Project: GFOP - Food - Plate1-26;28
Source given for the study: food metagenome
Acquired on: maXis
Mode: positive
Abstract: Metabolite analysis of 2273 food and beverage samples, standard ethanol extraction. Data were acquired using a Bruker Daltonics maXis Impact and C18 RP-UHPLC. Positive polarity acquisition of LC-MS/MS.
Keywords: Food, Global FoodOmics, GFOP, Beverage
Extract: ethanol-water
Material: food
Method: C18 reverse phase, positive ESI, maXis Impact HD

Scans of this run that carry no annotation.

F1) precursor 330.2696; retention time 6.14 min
       M/Z   I(rel) %
=====================
   79.0569          6
   81.0735          4
   83.0877         17
   95.0878          7
   97.1031         46
  107.0873         23
  109.1049         10
  111.0807          4
  125.0982        100
  126.1028          6
  133.1024          4
  135.0820          9
  143.1089          7
  149.0594          7
  151.1144          8
  153.0954          7
  171.1052         30
  189.1150         48
  259.2097          5
  261.1060          7
  277.2190         22
  278.2234          6

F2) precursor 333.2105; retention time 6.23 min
       M/Z   I(rel) %
=====================
   79.0575         57
  149.0650        100
  229.0820         51
  243.0955         45
  247.0882         86

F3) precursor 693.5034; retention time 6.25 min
       M/Z   I(rel) %
=====================
  333.2100          5
  335.2257         55
  336.2287         13
  337.2355          2
  381.2673        100
  382.2714         20
  383.2752          3

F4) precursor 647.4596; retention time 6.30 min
       M/Z   I(rel) %
=====================
  279.2415          2
  295.2349          3
  331.1967          2
  333.2109          4
  335.2255         87
  336.2280         13
  337.1121          4
  337.2407        100
  338.2464         18
  339.2492          2
  355.2352          3
  371.2159          2
  437.2010          2

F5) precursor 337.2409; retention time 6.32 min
       M/Z   I(rel) %
=====================
   95.0902          1
  147.1189          1
  177.1069          1
  187.0643          1
  223.1023          2
  241.1161          5
  242.1188          1
  257.1166          1
  259.1269         11
  260.1300          4
  261.1287          1
  263.1211          1
  271.1295          1
  277.1391          1
  335.1956          1
  337.2406        100

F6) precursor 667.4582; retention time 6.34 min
       M/Z   I(rel) %
=====================
  241.1172          2
  259.1265          5
  353.2061         22
  354.2094          5
  371.2173        100
  372.2209         20
  373.2213          3
  389.2285         19
  390.2307          4
  394.2304          1
  667.4567         19

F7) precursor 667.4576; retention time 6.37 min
       M/Z   I(rel) %
=====================
  229.0772          6
  235.0960          8
  247.0888          9
  259.1263          8
  351.1960         12
  353.2059         33
  354.2093          6
  357.2091         34
  358.1819          7
  358.2151          9
  359.2163          7
  369.2020         27
  370.2038         28
  371.2175        100
  372.2195         23
  387.2126          7
  388.2227          5
  389.2262         16
  622.0408         28
  623.0328          6
  664.4258          7
  665.4368         23

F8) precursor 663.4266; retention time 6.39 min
       M/Z   I(rel) %
=====================
  211.0672          4
  213.0830          3
  229.0790         11
  231.0929          6
  243.0954          3
  247.0906         26
  248.0953          3
  261.1060          5
  287.1255          3
  335.2268         13
  351.1916         31
  352.1972          6
  353.2052         45
  354.2089          5
  369.2018        100
  370.2055         15
  371.2164         62
  372.2200         11
  387.2120         29
  388.2134          3
  389.2187          3
  663.4251         12

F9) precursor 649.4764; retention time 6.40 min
       M/Z   I(rel) %
=====================
  279.2368          2
  333.2107          2
  334.2314          2
  335.2253         81
  336.2287         17
  337.2407        100
  338.2439         16
  339.2464          2
  353.2054          2
  371.2171          3

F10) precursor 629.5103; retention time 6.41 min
       M/Z   I(rel) %
=====================
   95.0884          4
  109.1031          6
  123.1187          5
  135.1190          5
  137.1355          5
  139.1140          6
  155.1088          4
  171.1039          4
  173.1220          5
  185.1210          5
  189.1155          7
  203.1324          4
  209.1572          3
  223.1726          4
  243.2151          3
  261.2253         14
  277.2224          3
  279.2368        100
  280.2405         20
  297.2473         24
  298.2519          4
  315.2581          5

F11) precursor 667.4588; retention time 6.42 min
       M/Z   I(rel) %
=====================
  247.0903          2
  259.0897          3
  277.1000          2
  335.1978          1
  337.2376          3
  351.1930          3
  351.2229          4
  353.2063         82
  354.2109         17
  355.2059          3
  357.2026          2
  359.2199          2
  369.2003         10
  370.2053          3
  371.2169        100
  372.2214         20
  373.2198          3
  387.2124          2
  389.2273          2
  622.0396          7
  665.4417          2
  667.4574         17

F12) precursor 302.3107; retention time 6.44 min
       M/Z   I(rel) %
=====================
  106.0879          9
  149.0176          5
  282.2829          8
  284.2993         17
  302.3088        100

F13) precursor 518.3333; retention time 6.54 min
       M/Z   I(rel) %
=====================
   86.0989          4
  104.1092         21
  105.1133          1
  125.0022          7
  184.0765        100
  185.0797          7
  186.0812          1
  258.1137          3
  335.2634          3
  500.3226          4
  501.3244          1
  518.3336         18

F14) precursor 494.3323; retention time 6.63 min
       M/Z   I(rel) %
=====================
   86.0998          2
  104.1088         19
  105.1156          1
  125.0020          7
  184.0764        100
  185.0785          7
  258.1153          3
  311.2183          1
  311.2613          6
  476.3252          4
  494.3296         19

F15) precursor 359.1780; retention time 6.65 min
       M/Z   I(rel) %
=====================
   98.9804          6
  131.0037         25
  147.0327          9
  149.0141         41
  153.0066          6
  156.0384        100
  158.9989         15
  167.0266         24
  170.9989         10
  177.0092         15
  189.0090         11
  191.0310         14
  217.0409         10
  219.0230         11
  228.0595         10
  237.0312          7
  237.0669         10
  278.1465         16
  293.0591         10
  311.0675         22
  337.2115         31
  359.1754         22

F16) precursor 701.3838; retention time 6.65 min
       M/Z   I(rel) %
=====================
  156.0389          1
  228.0636          1
  237.0655          1
  264.2417          1
  278.1486          3
  321.0609          1
  337.2832          1
  338.2844          1
  359.1765         14
  359.6803          6
  360.1812          2
  360.2575          1
  361.1754          1
  365.1124          1
  539.3300          6
  540.3347          2
  617.3412          1
  618.3530          1
  698.3756          2
  698.8762          1
  699.3698          1
  701.3822        100

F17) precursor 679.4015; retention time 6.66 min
       M/Z   I(rel) %
=====================
   95.0863          5
  109.1027          9
  121.1047          4
  123.1187          9
  133.1033          6
  135.1190          4
  137.1336          4
  145.0519          5
  147.1174          4
  151.1513          7
  161.1334          6
  163.0637          6
  163.1504          6
  165.1664          7
  179.1826          8
  245.2302         46
  246.2340          9
  263.2415        100
  264.2458         23
  337.2794         54
  338.2824         11
  355.2899          6

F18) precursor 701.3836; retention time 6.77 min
       M/Z   I(rel) %
=====================
  237.0643          1
  263.2432          1
  265.2490          1
  278.1510          2
  293.0545          1
  311.0715          1
  321.0529          1
  359.1786          8
  359.6776          4
  393.2755          1
  536.8143          1
  539.3268          6
  540.3283          2
  617.3350          1
  698.3734          1
  698.8755          1
  701.3833        100

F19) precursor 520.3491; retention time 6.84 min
       M/Z   I(rel) %
=====================
   86.0990          4
  104.1093         22
  105.1127          1
  125.0021          6
  184.0765        100
  185.0794          6
  258.1147          3
  337.2792          3
  502.3379          5
  503.3407          1
  520.3488         21

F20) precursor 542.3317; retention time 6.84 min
       M/Z   I(rel) %
=====================
   86.0989          3
  104.1092         32
  105.1119          2
  146.9843         17
  184.0765          5
  240.1030          1
  337.2121          4
  337.2800         13
  338.2816          3
  439.2246          2
  473.2066          6
  474.2073          1
  483.2565        100
  484.2600         26
  485.2643          4
  502.3384          7
  503.3431          3
  509.7815          2
  510.2860          2
  539.3243          3
  539.8258          3
  542.3314         16

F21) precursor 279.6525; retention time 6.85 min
       M/Z   I(rel) %
=====================
   81.0741          9
   86.0990         17
  104.1094         42
  112.9939         21
  118.9222          7
  125.0025         25
  131.0045         23
  136.9334         18
  139.0343          8
  149.0155         24
  154.9439         16
  162.9516         10
  172.9553         15
  180.9612         20
  184.0759        100
  185.0819          8
  190.9657         15
  198.9709         33
  216.9836         29
  228.9825         18
  240.1024          9
  258.0484          7

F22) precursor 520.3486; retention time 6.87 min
       M/Z   I(rel) %
=====================
   86.0987          4
  104.1092         23
  105.1129          1
  125.0023          7
  184.0763        100
  185.0796          5
  258.1136          3
  337.2798          3
  502.3368          4
  520.3483         18

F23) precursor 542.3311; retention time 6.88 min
       M/Z   I(rel) %
=====================
  104.1097         23
  146.9873         15
  337.2794          9
  483.2559        100
  484.2589         22
  539.3263          7
  542.3250         18

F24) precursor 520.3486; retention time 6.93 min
       M/Z   I(rel) %
=====================
   86.0978          6
  104.1081         14
  105.1118          2
  109.1038          2
  125.0029          5
  146.9836         29
  164.9968          3
  184.0765        100
  185.0771          3
  240.1123          2
  257.2515          2
  258.1160          4
  313.2813         32
  314.2828         11
  337.2760          5
  459.1841          2
  459.2565         24
  460.2556          5
  502.3396          4
  503.3446          2
  518.3275         11
  520.3491         22

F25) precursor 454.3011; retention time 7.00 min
       M/Z   I(rel) %
=====================
  216.0715          4
  239.2404          6
  282.2844         21
  283.2895          4
  313.2792        100
  314.2824         35
  451.2352         18
  452.2461          6

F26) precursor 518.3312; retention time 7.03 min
       M/Z   I(rel) %
=====================
   86.0982          4
  104.1093         30
  105.1120          2
  146.9838         17
  180.9616          2
  184.0769          7
  216.9797          2
  313.2792         19
  314.2845          5
  415.2287          3
  449.2068          2
  459.1607          1
  459.2563        100
  460.2608         25
  461.2616          4
  467.2152          2
  478.3371          6
  479.3436          3
  485.7823          3
  515.3212          3
  515.8238          3
  518.3306         15

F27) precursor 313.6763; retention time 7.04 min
       M/Z   I(rel) %
=====================
  104.1099         39
  112.9931         18
  131.0035         43
  149.0149         24
  149.0643         27
  158.0360         10
  163.0202         10
  167.0235         18
  172.9547         13
  180.9590         22
  184.0764        100
  192.9655         10
  198.9714         14
  210.9759         14
  214.9450         14
  216.9831         32
  228.9846         31
  258.0521         11
  270.9708         16
  273.0096          9
  274.0228          9
  286.1623         10

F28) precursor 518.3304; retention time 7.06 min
       M/Z   I(rel) %
=====================
   86.0994          2
  104.1092         46
  105.1133          2
  125.0020          3
  146.9839         23
  184.0762         14
  198.9722          4
  216.9829          3
  240.0999          2
  313.2784         24
  314.2837          4
  334.9643          2
  415.2268          2
  449.2032          2
  459.2564        100
  460.2612         25
  461.2603          4
  478.3383          5
  479.3364          2
  485.7841          2
  515.3172          2
  518.3314         13

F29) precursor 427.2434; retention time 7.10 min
       M/Z   I(rel) %
=====================
  317.1815         21
  318.1854          5
  333.1570          4
  335.1948        100
  336.1978         15
  337.2057          3
  339.1937          4
  339.2264          4
  351.1737          4
  353.2054         72
  354.2081         19
  357.2372          3
  393.2692          7

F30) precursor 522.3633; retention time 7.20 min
       M/Z   I(rel) %
=====================
   86.0975          3
  104.1088         20
  125.0015          5
  184.0762        100
  185.0792          6
  258.1135          3
  339.2949          5
  340.2965          1
  504.3527          6
  505.3535          1
  522.3636         29
